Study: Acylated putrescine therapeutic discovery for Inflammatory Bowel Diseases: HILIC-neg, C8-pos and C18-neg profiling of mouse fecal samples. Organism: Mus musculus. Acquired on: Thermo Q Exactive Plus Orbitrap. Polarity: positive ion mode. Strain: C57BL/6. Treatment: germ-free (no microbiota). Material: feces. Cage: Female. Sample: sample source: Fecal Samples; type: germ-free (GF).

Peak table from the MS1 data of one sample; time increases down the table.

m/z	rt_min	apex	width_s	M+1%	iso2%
684.162	6.25	2.5e5	7	66	-
571.082	6.26	4.2e5	7	85	-
585.757	6.27	4.3e5	8	94	-
683.826	6.27	3.0e5	7	-	-
600.432	6.27	4.8e5	7	90	-
417.373	6.28	9.9e5	5	32	-
399.362	6.28	4.5e5	4	28	-
669.151	6.28	3.4e5	7	100	-
439.355	6.28	7.5e5	3	35	-
331.261	6.28	6.9e5	4	-	-
586.426	6.28	2.3e5	7	-	-
306.277	6.29	9.2e5	25	23	-
266.173	6.29	8.9e5	5	18	-
654.475	6.29	3.7e5	7	110	-
407.294	6.29	2.8e5	4	-	-
434.400	6.29	2.6e5	4	38	-
329.243	6.30	8.6e5	3	21	-
323.226	6.30	7.7e5	5	23	-
263.237	6.30	6.8e5	4	21	-
383.247	6.30	4.9e5	5	26	-
629.480	6.30	4.8e5	3	35	-
278.246	6.30	4.2e5	20	17	-
256.227	6.30	3.6e5	4	-	-
556.741	6.30	3.1e5	7	-	-
541.731	6.30	2.5e5	8	102	-
369.231	6.30	2.3e5	5	25	-
697.467	6.30	2.3e5	4	40	-
745.556	6.30	2.3e5	9	109	-
607.498	6.30	5.6e5	3	44	-
432.384	6.31	2.5e5	8	37	-
391.213	6.31	8.0e5	5	21	-
556.406	6.31	3.5e5	7	-	-
355.252	6.31	3.4e5	4	-	-
405.229	6.31	2.6e5	4	23	-
459.201	6.32	2.9e5	6	29	-
639.799	6.32	4.3e5	7	98	-
465.313	6.32	2.3e5	3	36	-
444.383	6.33	5.5e5	6	29	-
413.342	6.33	3.3e5	4	29	-
678.816	6.33	2.4e5	6	-	-
343.321	6.33	8.0e5	4	25	-
723.542	6.33	6.5e5	9	82	-
625.125	6.33	4.6e5	6	86	-
360.347	6.33	2.7e5	4	-	-
376.379	6.34	5.1e5	4	24	-
578.386	6.34	2.2e5	4	-	-
711.648	6.36	2.9e5	3	58	-
678.481	6.36	2.4e5	6	-	-
580.401	6.36	8.5e5	4	38	12
383.367	6.36	6.9e5	5	30	-
383.292	6.36	4.4e5	4	21	-
610.448	6.36	3.9e5	7	95	-
595.773	6.37	3.1e5	8	133	-
343.369	6.37	2.2e5	4	30	-
663.805	6.37	2.8e5	7	-	-
581.098	6.38	3.3e5	7	79	-
411.362	6.38	2.5e5	4	30	-
334.308	6.38	7.1e5	4	22	-
664.140	6.39	3.3e5	6	-	-
649.130	6.39	3.2e5	7	127	-
732.524	6.39	2.3e5	6	33	-
635.123	6.39	2.2e5	9	-	-
717.848	6.40	2.4e5	7	100	-
415.358	6.40	4.2e5	4	30	-
566.757	6.40	2.6e5	6	-	-
634.454	6.41	5.0e5	7	78	-
620.114	6.41	4.1e5	9	68	-
566.422	6.42	2.7e5	7	-	-
703.173	6.42	3.3e5	7	-	-
619.779	6.43	3.9e5	7	-	-
585.432	6.43	2.9e5	5	-	-
613.387	6.44	5.2e5	4	38	13
818.603	6.44	2.3e5	7	50	-
688.832	6.44	4.6e5	6	-	-
810.496	6.45	6.1e5	4	50	17
425.342	6.45	5.4e5	4	-	-
605.104	6.45	4.2e5	7	119	-
703.508	6.45	4.0e5	6	-	-
703.843	6.45	2.4e5	6	-	-
552.081	6.45	2.3e5	5	-	-
467.329	6.45	3.1e5	3	37	-
664.438	6.46	4.9e5	3	45	-
879.721	6.46	2.8e5	3	63	-
796.591	6.46	2.7e5	8	-	-
819.104	6.46	2.3e5	6	-	-
673.822	6.47	5.4e5	6	105	-
590.763	6.47	3.7e5	7	64	-
934.748	6.47	7.8e5	3	77	25
561.078	6.47	3.5e5	5	97	-
371.101	6.47	3.0e5	5	-	-
788.690	6.48	1.3e6	3	62	20
494.361	6.48	1.2e6	4	31	-
688.497	6.48	5.3e5	5	25	-
575.753	6.48	4.7e5	6	84	-
775.077	6.48	4.5e5	5	-	-
659.816	6.48	3.4e5	5	-	-
537.406	6.48	2.7e5	5	-	-
689.167	6.48	2.5e5	7	-	-
551.746	6.48	2.5e5	5	-	-
371.391	6.48	5.3e5	5	-	-
